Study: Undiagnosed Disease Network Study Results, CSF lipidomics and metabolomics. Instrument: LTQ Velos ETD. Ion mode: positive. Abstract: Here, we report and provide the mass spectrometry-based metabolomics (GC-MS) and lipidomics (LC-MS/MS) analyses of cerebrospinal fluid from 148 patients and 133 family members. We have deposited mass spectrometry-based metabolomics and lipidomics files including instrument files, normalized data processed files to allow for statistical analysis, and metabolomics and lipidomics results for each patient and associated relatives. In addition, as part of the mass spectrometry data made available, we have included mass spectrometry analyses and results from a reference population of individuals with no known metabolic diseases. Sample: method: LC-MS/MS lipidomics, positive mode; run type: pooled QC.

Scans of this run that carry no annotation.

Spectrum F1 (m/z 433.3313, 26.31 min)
strong (>30%): 85.0746 127.0381 141.1509 275.1067 289.1073 293.2021
medium (5-30%): 149.0857 307.1160 320.8628 322.8908 373.1802 375.0985 415.3032 416.2399

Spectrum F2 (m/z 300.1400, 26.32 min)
strong (>30%): 240.8943 282.2049 283.1702
medium (5-30%): 162.1280 185.9437 200.1112 245.9584 259.2422 260.1628 264.3243 265.3132 284.2127

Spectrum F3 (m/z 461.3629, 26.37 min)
strong (>30%): 85.1180 99.0916 141.0829 155.0904 289.1040 303.0949 307.1768
medium (5-30%): 83.1143 149.0424 321.1979 443.2559
weak (<5%): 167.0591 401.1926 403.2140

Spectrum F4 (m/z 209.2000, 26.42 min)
strong (>30%): 139.1239 149.0675 167.0940 182.1936 191.0377
medium (5-30%): 153.1112 192.1273
weak (<5%): 59.0356 121.1556 124.1192 135.0900 151.1818 163.1050 197.1711

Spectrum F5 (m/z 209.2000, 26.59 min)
strong (>30%): 139.0869 148.9970 167.0406 182.1645 191.0231
weak (<5%): 110.0888 121.1606 123.1017 127.1126 135.0403 147.1852 151.1709 167.9550 181.0946

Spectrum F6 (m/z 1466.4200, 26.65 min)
strong (>30%): 1422.0773 1430.0166 1434.6661 1447.9709 1449.1150
medium (5-30%): 499.0864 689.5927 789.5801 1119.7928 1332.3960 1338.3075 1407.7800 1424.0594 1450.3160

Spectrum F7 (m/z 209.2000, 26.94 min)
strong (>30%): 148.9870 167.0202 182.2043 191.0444
medium (5-30%): 139.0755
weak (<5%): 135.1378 147.1937 149.9019 151.0639 167.8633 181.1631 192.2412 206.2111

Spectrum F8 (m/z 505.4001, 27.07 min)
strong (>30%): 253.0211 447.2671 487.3202 488.3582 496.9934
medium (5-30%): 267.0508 269.0270 378.2755 405.4298 417.2571 429.4252 463.1194 469.4261 497.6912

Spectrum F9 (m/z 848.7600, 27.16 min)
strong (>30%): 549.5776 550.5625 551.5284 574.5733 575.5667 576.5832 577.5787 603.5860 831.8482
medium (5-30%): 547.5901 548.5789 573.5791 602.6115 813.8433

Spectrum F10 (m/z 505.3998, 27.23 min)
strong (>30%): 253.0226 445.2812 447.2059 487.3887 488.2633 496.8275 497.4782
medium (5-30%): 268.9900 271.1874 421.1927 429.4149 431.4746 443.6565 463.1310

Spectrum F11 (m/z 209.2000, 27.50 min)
strong (>30%): 149.0264 167.0156 191.0027
medium (5-30%): 139.1056 153.2011
weak (<5%): 125.0614 151.0531 163.1114 181.1912

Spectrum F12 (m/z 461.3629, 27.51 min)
strong (>30%): 85.0702 99.0755 141.0741 155.0958 289.0682 303.0827 307.1399
medium (5-30%): 83.0513 113.1093 148.9814 321.1525 443.3209
weak (<5%): 401.1503 403.2403

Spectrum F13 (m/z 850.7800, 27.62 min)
strong (>30%): 550.5660 551.5679 576.6463 577.5948 578.5662 579.5601 833.8622
medium (5-30%): 549.5948 552.5690 553.5501 575.6229 604.6325 605.6285
weak (<5%): 815.9078

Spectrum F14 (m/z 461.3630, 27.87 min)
strong (>30%): 85.1016 99.0721 141.1114 155.1136 289.0388 303.1054 307.2431 321.1436
medium (5-30%): 83.0833 113.0647 148.9915 443.1596
weak (<5%): 401.2510 403.1471

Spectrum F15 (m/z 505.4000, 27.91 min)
strong (>30%): 487.5061 496.9628 505.4054
medium (5-30%): 253.0544 267.1313 271.0519 420.9637 428.2130 445.2978 447.2270 449.2820 464.1252 469.2303 488.4394

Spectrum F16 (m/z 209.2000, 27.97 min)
strong (>30%): 139.0705 149.0036 167.1246 182.1635 191.0156
medium (5-30%): 153.1331
weak (<5%): 110.1310 113.0208 121.0909 151.1608 152.1121 163.0864 168.0699 192.1305

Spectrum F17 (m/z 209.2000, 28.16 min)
strong (>30%): 149.0416 167.1226 182.1864 191.1578
medium (5-30%): 166.1990
weak (<5%): 135.1405 147.9554 151.1404 173.1905 193.1871

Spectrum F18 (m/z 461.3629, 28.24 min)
strong (>30%): 85.1097 99.0840 141.1283 155.0959 289.1385 303.1030 307.1907 321.1932
medium (5-30%): 148.9995 403.1848 443.3253
weak (<5%): 288.0626 401.2739 444.3121

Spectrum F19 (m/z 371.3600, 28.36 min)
strong (>30%): 161.1458 162.1205 190.2281 204.1954 216.1680 234.2000 244.2046 245.2048 258.2078 259.2209 260.2679 274.2431 288.2585 289.2916

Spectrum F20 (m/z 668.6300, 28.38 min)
strong (>30%): 369.3151 370.3181 371.3997 650.5208 651.6490
medium (5-30%): 283.2711 311.3184 584.1508 609.3449 633.6180 659.9543
weak (<5%): 259.1000 583.0221 611.2935

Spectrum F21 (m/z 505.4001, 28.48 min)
strong (>30%): 487.4816 497.0710 505.3932
medium (5-30%): 225.1856 253.0614 337.2814 387.4052 445.2315 447.2910 448.1845 463.1570 469.2620 488.2600 489.0646

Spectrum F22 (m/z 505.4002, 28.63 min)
strong (>30%): 445.3593 447.3073 487.4786 488.3005 497.2230
medium (5-30%): 359.2073 389.2714 403.1261 421.1262 429.4780 444.3209 446.3447 469.4245 496.1256

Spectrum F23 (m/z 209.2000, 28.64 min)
strong (>30%): 139.1161 149.0500 167.0504 191.0024
medium (5-30%): 100.1351 151.0644 153.1731 163.0712 166.1646 209.1997
weak (<5%): 121.1225 135.1230 189.9279 191.9650

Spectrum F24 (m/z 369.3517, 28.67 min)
strong (>30%): 135.1315 147.1550 149.1515 161.1389 175.1617 189.1926 203.2221 215.1903 233.2095 243.2020 257.2311 259.2397 273.2704 287.3028

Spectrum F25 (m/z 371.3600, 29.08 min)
strong (>30%): 161.1471 162.1118 190.1431 204.1803 216.1612 243.2165 244.1910 245.1804 258.2227 259.1952 260.2186 274.2375 288.2637 289.2544

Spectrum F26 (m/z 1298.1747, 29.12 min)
strong (>30%): 1238.5781 1279.0240 1279.9652
medium (5-30%): 673.6147 1042.9315 1106.3740 1165.2246 1170.5476 1182.7045 1211.6046 1268.1608 1280.8407 1282.0900 1290.1068

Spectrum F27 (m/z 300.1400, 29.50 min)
strong (>30%): 241.1399 282.3344 283.2606
medium (5-30%): 108.0197 110.9559 125.0272 135.9550 171.1387 199.2042 216.2307 247.1914 258.1055 269.1978
weak (<5%): 284.0432

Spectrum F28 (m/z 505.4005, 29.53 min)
strong (>30%): 445.2866 447.1974 487.3492 488.2448 497.1849
medium (5-30%): 311.3003 329.1544 389.2707 411.3451 420.2799 429.1952 444.1381 446.4306 463.4076

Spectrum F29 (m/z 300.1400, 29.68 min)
strong (>30%): 211.1657 240.0286 245.0304 282.6933
medium (5-30%): 124.0654 162.1163 168.0474 171.0661 198.1127 215.1816 241.0342 242.0447 257.9163 259.1815

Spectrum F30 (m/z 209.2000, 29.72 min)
strong (>30%): 139.0914 148.9845 167.0597 182.1687 191.0361
medium (5-30%): 153.0736
weak (<5%): 151.1766 163.2069 181.0352 189.8085

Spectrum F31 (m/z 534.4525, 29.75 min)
strong (>30%): 475.2623 476.2063 477.1838 516.3614 517.3210
medium (5-30%): 186.0992 377.1158 417.1431 448.9259 450.0063 461.4279 474.4280 491.0739 498.5643

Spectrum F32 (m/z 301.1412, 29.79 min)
strong (>30%): 301.1457
weak (<5%): 301.0922

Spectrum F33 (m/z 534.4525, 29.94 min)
strong (>30%): 517.3924 534.4509
medium (5-30%): 186.0597 417.0566 418.3421 449.1807 453.4162 474.3321 475.3323 476.2662 477.1370 499.1269 516.1940 525.6040

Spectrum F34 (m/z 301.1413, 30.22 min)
strong (>30%): 245.0794

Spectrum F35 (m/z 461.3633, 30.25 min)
strong (>30%): 85.1017 99.1074 141.1008 155.1259 289.1179 303.1454 307.1783
medium (5-30%): 83.0416 113.0975 149.0251 321.2006 401.1766 403.1960 443.1877

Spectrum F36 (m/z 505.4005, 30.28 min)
strong (>30%): 419.9886 445.1611 447.3984 487.3994 488.4414 497.1556
medium (5-30%): 253.1399 377.2829 387.1972 421.2687 429.6575 437.1480 469.2677 470.2183

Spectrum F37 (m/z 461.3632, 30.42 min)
strong (>30%): 85.0952 99.0969 141.1051 155.1913 289.1203 303.0474 307.1560
medium (5-30%): 113.0814 149.0652 288.0364 321.1900 401.1834 403.2214 443.3271

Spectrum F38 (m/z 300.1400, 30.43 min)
strong (>30%): 245.1180 259.0279 283.2115
medium (5-30%): 111.0146 174.9485 179.1553 203.0883 214.9582 263.9743 282.2718

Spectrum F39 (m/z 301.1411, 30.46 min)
strong (>30%): 301.1461
weak (<5%): 301.1852 301.2034

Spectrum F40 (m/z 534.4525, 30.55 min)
strong (>30%): 516.4094 517.3300 534.4445
medium (5-30%): 186.0416 256.3080 449.1706 450.0456 453.1017 474.3069 475.2513 476.2697 477.1772 499.3558 525.7905

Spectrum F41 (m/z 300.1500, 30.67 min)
strong (>30%): 237.1945 244.0394 282.3239 283.3105
medium (5-30%): 108.0806 193.2186 204.1213 205.0248 206.9897 212.0987 240.1395 241.1825 243.0804 245.1879

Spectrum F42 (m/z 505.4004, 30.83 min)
strong (>30%): 445.1475 446.0155 447.2415 487.2823 488.3984 497.0480
medium (5-30%): 305.0906 362.0561 373.2211 387.0306 419.9023 420.8294 437.3853 469.3690

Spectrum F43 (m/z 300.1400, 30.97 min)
strong (>30%): 214.9724 239.9921 240.9278 243.1292 257.9358 272.9832 282.2023 283.3253
medium (5-30%): 158.0750 171.0895 201.2529 218.1326 245.0491 245.7191

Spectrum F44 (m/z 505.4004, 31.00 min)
strong (>30%): 419.9601 421.0431 445.2012 446.0312 447.1785 448.0873 487.3792 488.2558 496.8441 497.4956
medium (5-30%): 362.9428 387.0565 393.2994 428.7714

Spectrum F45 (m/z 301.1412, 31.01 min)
strong (>30%): 106.0640 246.0841 253.9492

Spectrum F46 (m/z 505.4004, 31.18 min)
strong (>30%): 421.0712 445.1849 447.1681 448.2271 487.3573 488.3518 497.0564
medium (5-30%): 253.0671 389.1251 415.8680 429.2649 431.1736 446.0949 463.2410

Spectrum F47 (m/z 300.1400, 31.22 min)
strong (>30%): 100.0941 171.0566 178.9613 184.1964 225.1975 240.1357 245.0789 254.0764 258.2611 282.3269 283.2622
medium (5-30%): 178.1962 241.1335 290.2328

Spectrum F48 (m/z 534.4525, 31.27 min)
strong (>30%): 186.0375 449.1327 452.9904 474.5312 475.2626 476.1202 477.2082 516.4755 517.3927
medium (5-30%): 447.3591 490.3596 498.3337 499.2655 525.5549

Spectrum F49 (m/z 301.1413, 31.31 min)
strong (>30%): 245.0781

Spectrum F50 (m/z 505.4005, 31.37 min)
strong (>30%): 387.3054 445.9899 447.0198 487.3329 488.3888 496.9325
medium (5-30%): 303.1976 389.9522 420.1249 421.0083 444.9478 447.6704 469.1977 470.2323

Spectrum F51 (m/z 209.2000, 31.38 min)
strong (>30%): 139.1444 149.0140 167.1217 182.1828 191.0358
medium (5-30%): 100.1316 153.1058 166.2045
weak (<5%): 59.0541 135.0825 152.2013 163.1748 168.0468 190.1064

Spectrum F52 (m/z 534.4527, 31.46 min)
strong (>30%): 474.3783 475.2463 476.2289 477.1929 516.3968 517.2822
medium (5-30%): 186.1028 419.0014 449.1711 452.4694 453.3425 493.1436 498.1796 525.7963

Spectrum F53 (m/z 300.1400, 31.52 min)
strong (>30%): 108.1402 140.8842 155.2027 219.0881 237.2084 240.1893 240.9834 245.2105 254.0969 282.3218 283.3020
medium (5-30%): 222.0735 227.1637 228.0958

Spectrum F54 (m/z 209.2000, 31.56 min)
strong (>30%): 149.0492 167.1076 182.2175 191.0891
medium (5-30%): 153.1051
weak (<5%): 121.1060 123.1453 137.1267 163.1541 168.0176 173.0666 177.0358 181.1220 192.2299

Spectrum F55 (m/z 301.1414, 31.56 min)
strong (>30%): 301.1455
weak (<5%): 301.2014

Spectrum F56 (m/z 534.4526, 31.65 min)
strong (>30%): 449.0655 474.1252 475.1499 476.1951 477.1712 498.3739 516.3488 517.2828
medium (5-30%): 186.1454 256.2855 418.0695 419.1083 449.9804 525.7800

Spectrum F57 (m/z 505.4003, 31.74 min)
strong (>30%): 447.4652 487.3107 505.4061
medium (5-30%): 253.0900 387.1894 388.2942 420.0379 421.1140 445.2822 448.2704 463.2736 469.1505 488.4481 496.8428

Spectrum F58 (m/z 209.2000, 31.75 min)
strong (>30%): 139.1138 149.0107 167.0606 191.0428
medium (5-30%): 152.1899
weak (<5%): 113.0961 149.8174 151.1785 168.0671 170.2169 181.2220 182.9652

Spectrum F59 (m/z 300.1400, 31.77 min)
strong (>30%): 282.0439 283.2331
medium (5-30%): 93.0747 193.2073 214.8730 227.0403 240.0410 240.8582 242.1081 245.1573 255.1149 257.0438 298.0539
weak (<5%): 164.0955

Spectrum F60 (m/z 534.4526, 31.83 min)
strong (>30%): 186.0388 449.1079 475.0142 476.2254 477.1638 516.3195 517.2874
medium (5-30%): 256.2718 417.1932 453.0909 473.7455 490.1857 498.7512 525.3106
